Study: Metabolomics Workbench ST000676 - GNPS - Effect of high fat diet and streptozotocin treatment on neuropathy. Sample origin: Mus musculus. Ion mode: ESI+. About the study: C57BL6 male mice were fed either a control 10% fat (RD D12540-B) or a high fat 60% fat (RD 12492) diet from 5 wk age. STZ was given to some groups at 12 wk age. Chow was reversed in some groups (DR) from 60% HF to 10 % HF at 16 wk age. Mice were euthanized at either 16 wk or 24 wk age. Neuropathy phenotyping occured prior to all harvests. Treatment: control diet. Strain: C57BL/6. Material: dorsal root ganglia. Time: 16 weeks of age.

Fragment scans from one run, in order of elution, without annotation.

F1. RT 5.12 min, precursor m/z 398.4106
(398.408;999) (59.063;252) (381.366;137) (380.385;82) (366.377;63) (340.385;30) (380.424;29) (340.363;24) (352.352;21) (380.369;14) (357.152;14) (340.351;13) (118.082;12) (99.051;7)

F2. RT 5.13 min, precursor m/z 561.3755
(561.380;999) (356.393;123) (88.110;122) (59.060;68)

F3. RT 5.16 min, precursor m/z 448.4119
(378.370;999) (402.377;371) (430.407;252) (149.023;180) (431.373;141) (431.282;124) (367.333;103) (320.283;82) (390.370;79) (320.301;78) (141.163;76) (150.027;56) (307.175;56) (170.132;55)

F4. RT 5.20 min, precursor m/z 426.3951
(368.387;999) (426.393;838) (59.063;479) (408.381;178) (284.296;157) (282.312;72) (409.401;71) (280.295;41) (296.330;40) (338.366;32) (338.345;31) (184.131;23) (409.374;21)

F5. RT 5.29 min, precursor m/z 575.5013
(575.502;999) (280.163;157) (279.159;139) (149.021;117) (205.084;69) (206.088;43) (297.332;39) (150.022;37) (296.337;36) (363.166;14) (312.353;10) (239.240;9) (297.191;7) (81.073;5)

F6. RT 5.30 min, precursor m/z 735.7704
(368.384;999) (550.486;436) (424.382;406) (312.363;289) (184.075;236) (424.412;144) (185.072;122) (384.383;64) (282.270;46) (440.415;46) (339.283;45) (339.299;45) (549.503;38) (396.381;33)

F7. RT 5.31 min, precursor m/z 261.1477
(98.979;999) (244.123;242) (158.997;130) (140.003;122) (177.098;69)

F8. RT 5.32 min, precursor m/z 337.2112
(59.063;999) (337.210;534)

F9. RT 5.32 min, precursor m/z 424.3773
(424.373;999) (364.398;375) (282.314;339) (406.420;144) (407.334;123) (407.390;96) (406.402;96) (254.276;66) (312.326;63) (113.057;57) (59.065;52) (312.372;52) (312.354;31) (239.166;28)

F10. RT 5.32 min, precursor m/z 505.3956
(59.061;999) (313.369;429) (488.342;357) (488.364;357) (487.463;357) (312.369;286) (227.090;122)

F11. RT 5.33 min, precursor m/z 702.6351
(312.362;999) (702.630;206) (184.072;164) (185.075;25)

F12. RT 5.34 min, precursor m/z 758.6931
(312.359;999) (758.693;438) (368.389;294) (184.071;127) (573.490;64) (617.515;49) (368.354;28) (617.449;27) (617.472;27) (740.616;20)

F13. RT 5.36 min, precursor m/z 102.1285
(102.128;999) (60.047;736) (60.083;280) (58.069;23) (74.097;17)

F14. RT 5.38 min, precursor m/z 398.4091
(356.350;999) (282.312;583) (398.407;543) (59.062;434) (340.359;418) (380.351;397) (380.421;353) (380.336;189) (380.388;158) (338.379;142) (312.366;115) (381.378;84) (381.355;60) (363.320;53)

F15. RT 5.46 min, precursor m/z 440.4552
(422.432;999) (382.405;765) (59.063;198) (423.424;154) (282.313;88) (256.263;78) (340.358;67) (381.309;55) (423.271;52) (422.372;46) (142.090;42) (83.086;42) (180.976;33) (55.057;32)

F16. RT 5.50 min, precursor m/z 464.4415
(264.266;999) (429.376;297) (282.277;284) (447.340;272) (74.098;239) (149.023;209) (447.366;196) (446.437;187) (111.092;164) (165.094;98) (252.264;94) (343.031;94) (417.327;69) (447.404;62)

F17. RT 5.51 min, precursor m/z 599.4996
(599.502;999) (313.274;96)

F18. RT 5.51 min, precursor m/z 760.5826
(760.574;999) (575.503;327) (184.073;101) (370.367;40) (369.347;35) (619.501;19) (368.357;16) (368.344;14) (369.366;13) (407.366;7)

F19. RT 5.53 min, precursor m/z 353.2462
(74.095;999) (75.106;629)

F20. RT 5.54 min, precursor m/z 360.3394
(284.320;999) (163.077;454) (283.315;307) (282.315;258) (343.162;179) (343.207;119) (58.068;116) (105.034;108) (343.087;68) (342.314;68) (59.074;49) (297.239;48) (122.094;30) (214.954;27)

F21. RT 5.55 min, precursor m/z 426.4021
(408.420;999) (409.407;952) (368.384;903) (409.388;616) (59.063;580) (368.340;372) (370.358;240) (282.302;233) (408.233;224) (408.364;224) (282.318;186) (408.438;168) (340.364;153) (296.351;143)

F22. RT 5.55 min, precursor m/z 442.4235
(88.114;999) (355.376;255) (89.117;228) (354.372;215) (442.422;208) (384.382;116) (425.395;31) (298.308;29) (368.359;28) (282.306;22)

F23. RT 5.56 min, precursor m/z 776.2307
(776.235;999) (717.445;505) (371.101;423) (593.455;389) (429.095;250) (281.052;202) (355.072;155) (593.430;153) (741.166;128) (445.111;122) (590.525;115) (503.115;106) (591.542;102) (355.051;99)

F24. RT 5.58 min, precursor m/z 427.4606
(427.461;999) (354.377;919) (185.119;467) (74.099;461) (88.113;284) (315.250;126) (326.371;117) (409.424;92) (139.111;85) (297.225;78) (410.433;69) (59.063;68) (203.129;65) (326.340;56)

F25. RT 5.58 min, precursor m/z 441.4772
(88.113;999) (441.474;814) (354.372;298)

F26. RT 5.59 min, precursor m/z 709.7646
(355.375;999) (356.378;487) (354.372;446)

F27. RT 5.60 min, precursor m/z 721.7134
(354.373;999) (368.354;848) (368.421;439) (184.074;416) (368.388;253) (185.076;107) (606.563;90) (382.400;66) (326.338;65) (703.567;56) (186.077;48) (282.318;47) (323.371;44) (282.305;43)

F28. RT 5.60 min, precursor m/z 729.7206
(711.591;999) (376.353;731) (549.541;364) (729.715;294) (264.267;160) (265.271;133) (531.528;106) (567.547;51) (548.546;41) (533.536;36) (354.368;28) (548.528;24) (184.075;24) (519.525;24)

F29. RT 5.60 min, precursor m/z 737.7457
(384.381;999) (596.474;309) (737.752;227) (354.371;146) (383.408;142) (355.374;121) (552.500;113) (678.486;54) (382.401;43) (326.345;29) (301.133;24) (384.286;23) (596.525;23) (383.444;20)

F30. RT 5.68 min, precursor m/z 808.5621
(808.567;999) (710.590;410) (728.603;115) (184.073;110) (548.540;85) (264.268;63) (650.441;45) (623.503;39) (530.529;34) (649.448;24) (537.341;19) (621.438;18) (550.345;16) (790.548;13)

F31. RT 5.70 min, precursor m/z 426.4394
(426.440;999) (370.368;512) (282.315;264) (59.063;239) (409.398;176) (352.360;94) (310.347;53) (368.398;46) (391.381;40) (408.437;38) (368.383;33) (298.307;29) (351.364;25) (254.284;22)

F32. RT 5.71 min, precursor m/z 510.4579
(510.460;999) (469.343;394) (464.489;392) (59.064;338) (452.409;194) (475.458;179) (381.144;178) (469.313;118) (223.108;109) (298.347;94) (493.240;40) (437.206;38) (104.103;37) (325.088;33)

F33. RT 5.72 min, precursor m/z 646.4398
(368.387;999) (629.418;278) (255.208;237) (368.418;177) (368.431;177) (173.131;156) (285.184;100) (629.457;100) (368.336;88) (327.243;81) (213.164;71) (131.090;52) (88.118;43) (173.144;36)

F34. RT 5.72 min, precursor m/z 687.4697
(687.467;999) (392.284;485) (391.284;370) (280.171;151) (279.155;150) (149.020;149) (167.033;146) (355.075;85) (298.344;83) (409.445;73) (205.090;60) (372.097;58) (150.027;58) (408.436;49)

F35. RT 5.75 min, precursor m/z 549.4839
(549.486;999) (532.416;255) (491.430;141) (532.397;126) (473.421;116) (489.250;98) (476.293;50) (283.314;44) (363.170;35) (420.233;31) (282.294;26) (298.349;24) (105.003;22) (473.404;20)

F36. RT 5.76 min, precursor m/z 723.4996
(551.503;999) (665.491;82) (370.364;75) (298.345;72) (299.345;69) (184.077;39) (313.274;26) (300.353;26) (540.539;23)

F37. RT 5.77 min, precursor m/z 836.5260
(651.533;999) (695.499;119) (738.608;30)

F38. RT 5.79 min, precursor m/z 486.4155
(469.388;999) (486.415;747) (253.286;323) (353.304;311) (199.097;189) (71.088;95) (141.168;75) (183.213;70) (85.102;59) (57.072;49) (197.225;44) (169.195;42) (99.119;42) (155.181;39)

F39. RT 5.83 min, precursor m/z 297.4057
(149.023;999) (150.027;769) (280.163;282) (206.090;252) (205.082;68) (121.027;63) (205.096;30)

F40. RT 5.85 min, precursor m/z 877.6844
(877.686;999) (703.581;460) (703.558;202) (860.585;148) (184.072;135) (790.516;129) (298.346;125) (819.617;118) (605.544;85) (703.526;70) (819.577;66) (780.624;64) (762.627;61) (600.564;51)

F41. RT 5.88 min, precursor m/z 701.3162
(575.502;999) (184.074;36) (313.274;26)

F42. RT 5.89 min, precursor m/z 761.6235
(703.572;999) (184.074;344) (576.512;36) (185.077;28) (577.518;28)

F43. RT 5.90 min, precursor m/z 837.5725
(652.537;999) (651.532;114)

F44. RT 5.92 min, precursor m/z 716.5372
(698.550;999) (536.501;322) (518.493;263) (264.270;150) (184.074;96) (298.348;61) (575.494;58) (506.496;55) (601.524;53) (326.340;51) (520.504;34) (554.516;29) (326.379;24) (252.269;23)

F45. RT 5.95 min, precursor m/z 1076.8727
(1076.882;999) (577.516;267) (328.359;178) (326.378;58) (627.558;44) (749.575;36) (707.561;35) (625.530;22) (1045.956;19) (326.346;19) (298.351;18) (790.544;8) (328.325;8) (728.506;8)

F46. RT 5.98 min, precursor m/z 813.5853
(628.535;999) (627.532;150) (341.304;68) (342.307;60)

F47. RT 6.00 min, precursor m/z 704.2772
(184.074;999) (185.077;159) (686.570;29) (125.000;25)

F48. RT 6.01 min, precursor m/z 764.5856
(623.502;999) (706.538;242) (337.274;88) (579.525;77) (184.073;40)

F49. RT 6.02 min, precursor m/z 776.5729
(591.534;999) (635.498;312) (604.534;59) (577.519;56) (184.073;41)

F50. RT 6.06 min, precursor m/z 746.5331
(746.525;999) (339.287;359) (603.523;141) (310.275;67) (385.270;46) (184.071;23) (728.531;23) (601.509;20) (561.534;20) (362.240;19) (602.515;17) (419.258;17) (408.258;14) (561.514;11)

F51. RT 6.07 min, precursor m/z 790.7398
(732.551;999) (605.540;174) (184.073;138) (604.534;29) (369.354;24) (603.534;22) (649.515;22)

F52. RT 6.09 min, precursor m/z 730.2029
(184.073;999) (185.077;87) (125.001;41) (86.098;28) (711.597;26) (589.528;21)

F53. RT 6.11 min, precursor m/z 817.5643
(817.574;999) (806.569;985) (628.537;469) (184.073;156) (632.561;140) (645.486;121) (800.554;95) (676.530;76) (759.571;69) (769.472;53) (630.545;51) (627.542;46) (342.310;25) (732.536;23)

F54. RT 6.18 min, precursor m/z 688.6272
(298.347;999) (653.489;24) (410.463;23)

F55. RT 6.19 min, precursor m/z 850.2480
(850.250;999) (665.545;421) (355.071;295) (371.099;196) (445.116;148) (815.205;131) (429.091;122) (651.531;95) (341.018;90) (732.547;78) (623.498;76) (792.546;72) (281.051;69) (503.102;38)

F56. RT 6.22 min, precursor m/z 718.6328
(184.073;999) (185.076;309) (700.579;92) (716.294;48) (125.000;43)

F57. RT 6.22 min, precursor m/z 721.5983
(578.518;999) (184.073;896) (185.077;190) (704.533;82) (577.521;58) (186.076;48) (282.278;30)

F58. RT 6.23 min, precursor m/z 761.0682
(184.073;999) (185.075;287) (186.077;128) (739.574;48) (125.000;34) (758.564;31)

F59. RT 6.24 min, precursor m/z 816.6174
(758.568;999) (816.614;264) (184.073;114) (631.554;111)

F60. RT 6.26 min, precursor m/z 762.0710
(184.072;999) (185.076;307) (186.077;239) (577.517;232) (582.567;58) (187.082;51) (564.533;50) (759.147;36) (352.399;36) (125.000;32) (762.080;26)

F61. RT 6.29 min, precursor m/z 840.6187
(699.530;999) (782.566;289) (655.562;173) (184.072;32)

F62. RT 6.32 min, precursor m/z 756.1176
(184.072;999) (581.540;926) (576.568;301) (580.532;227) (367.279;180) (738.651;170) (185.074;128) (85.030;116) (264.279;102) (612.541;78) (125.003;70)

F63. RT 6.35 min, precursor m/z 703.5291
(541.534;999) (184.072;819) (523.524;657) (577.520;325) (540.536;240) (522.525;141) (577.498;115) (685.563;90) (266.279;49) (256.272;40) (540.562;39) (285.297;38) (522.499;38) (265.252;35)

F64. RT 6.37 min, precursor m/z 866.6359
(808.582;999) (681.577;250) (184.072;96)

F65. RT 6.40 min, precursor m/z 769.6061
(580.537;999) (579.533;124) (752.549;94) (628.528;24)

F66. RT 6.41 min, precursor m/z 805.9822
(747.573;999) (184.073;312) (605.552;251) (606.548;168) (746.572;91) (340.397;70) (746.465;60) (747.509;45) (410.438;34) (745.330;30) (341.395;23) (649.503;21)

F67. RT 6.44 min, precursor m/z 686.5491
(686.549;999) (523.471;760) (391.283;262) (441.321;213) (413.287;202) (149.024;98) (279.158;70) (299.260;59) (185.080;53) (297.244;51) (651.521;49) (427.302;37) (340.396;33) (311.261;32)

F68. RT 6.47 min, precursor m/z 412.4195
(412.420;999) (354.374;137) (394.407;135) (59.064;82) (336.363;68) (324.325;40) (345.216;26) (326.351;24) (308.338;23) (114.090;20) (356.362;19) (395.400;15) (58.069;11) (328.377;9)

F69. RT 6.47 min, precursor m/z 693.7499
(340.392;999) (693.756;189) (578.519;158) (184.072;127) (354.383;24)

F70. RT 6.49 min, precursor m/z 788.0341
(603.533;999) (184.074;680) (185.076;243) (186.077;216) (745.486;125) (340.393;74) (729.478;46) (341.384;43) (606.559;42) (125.001;28)

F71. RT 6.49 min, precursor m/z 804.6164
(605.548;999) (746.564;717) (184.073;143) (621.489;95) (619.549;68) (745.493;46) (745.435;22) (689.622;21)

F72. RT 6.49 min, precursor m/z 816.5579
(816.570;999) (675.532;491) (631.562;403) (184.074;67) (758.565;62)

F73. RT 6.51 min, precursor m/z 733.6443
(184.073;999) (185.076;354) (186.078;144) (715.600;59) (731.269;32) (125.000;30)

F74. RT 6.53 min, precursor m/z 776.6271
(718.572;999) (591.533;881) (184.073;291) (635.533;36) (589.634;26) (340.397;21)

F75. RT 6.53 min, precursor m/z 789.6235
(731.598;999) (604.533;600) (184.073;198) (605.548;115) (603.533;59) (730.486;35)

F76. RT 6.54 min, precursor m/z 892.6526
(834.590;999) (707.589;166) (794.644;80) (184.073;77) (812.680;58) (632.602;58) (650.629;41) (615.569;39) (832.518;37) (648.627;26)

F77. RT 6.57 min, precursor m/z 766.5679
(766.561;999) (625.518;470) (184.073;111) (339.288;32) (581.537;15)

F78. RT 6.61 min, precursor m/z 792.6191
(734.567;999) (607.555;421) (184.073;376) (651.531;273) (606.550;87) (605.547;53)

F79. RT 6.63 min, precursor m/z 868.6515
(810.596;999) (683.590;209) (184.073;92) (591.567;83)

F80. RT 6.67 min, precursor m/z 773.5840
(773.587;999) (576.508;120) (184.073;118) (630.556;65) (760.583;58) (339.286;39) (594.517;39) (762.572;34) (340.295;33) (313.271;31) (761.588;28) (311.260;28) (756.563;24) (385.277;23)

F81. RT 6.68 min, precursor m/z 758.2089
(184.072;999) (185.075;64) (740.584;39)

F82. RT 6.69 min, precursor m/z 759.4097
(184.073;999) (185.077;198) (605.543;122) (186.078;52) (757.547;47) (735.573;40) (734.575;38) (496.336;33) (574.486;28) (756.535;27) (125.001;25) (757.171;23)

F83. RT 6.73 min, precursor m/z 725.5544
(362.275;999) (361.272;724) (584.508;555) (364.259;528) (365.263;427) (485.285;97) (484.280;67) (707.518;63) (203.177;51) (279.266;46) (583.503;44) (269.224;44) (266.281;43) (267.288;34)

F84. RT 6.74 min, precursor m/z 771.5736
(753.605;999) (760.579;436) (591.554;307) (573.544;242) (184.071;234) (630.541;88) (262.252;84) (723.491;72) (590.550;58) (572.535;57) (263.254;52) (561.540;47) (599.494;33) (609.570;31)

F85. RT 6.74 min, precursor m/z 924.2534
(792.665;999) (890.635;664) (810.675;294) (924.263;172) (630.617;171) (612.610;69) (355.069;59) (907.661;59) (264.267;47) (371.102;42) (445.118;30) (429.089;26) (648.609;20)

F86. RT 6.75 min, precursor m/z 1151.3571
(760.584;999) (782.562;860) (1151.353;509) (795.604;154) (761.583;136) (577.507;67) (723.486;50) (795.621;43) (796.605;35) (599.506;30) (761.635;30) (184.072;29) (784.621;26) (783.570;26)

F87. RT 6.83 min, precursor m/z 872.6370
(792.669;999) (872.629;317) (264.269;97) (787.609;63) (612.609;63) (184.074;43) (814.620;41) (630.617;39) (689.445;31) (687.630;31)

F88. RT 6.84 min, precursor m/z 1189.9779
(834.598;999) (1189.972;170) (792.540;103) (782.555;99) (786.569;68) (760.589;64) (786.599;60) (810.595;38) (809.592;35) (761.598;34) (783.593;26) (808.566;25)

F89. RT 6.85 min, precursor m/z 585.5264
(567.549;999) (550.447;394) (285.261;283) (223.091;209) (93.073;162) (303.265;146)

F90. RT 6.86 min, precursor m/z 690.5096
(690.511;999) (329.246;143) (549.515;138) (327.233;133) (257.225;114) (673.469;52) (300.262;47) (575.504;44) (673.503;43) (255.213;38) (173.135;35) (378.262;35) (215.181;33) (173.125;32)

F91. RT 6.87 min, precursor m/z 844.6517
(786.597;999) (703.565;160) (184.073;114) (659.594;46)
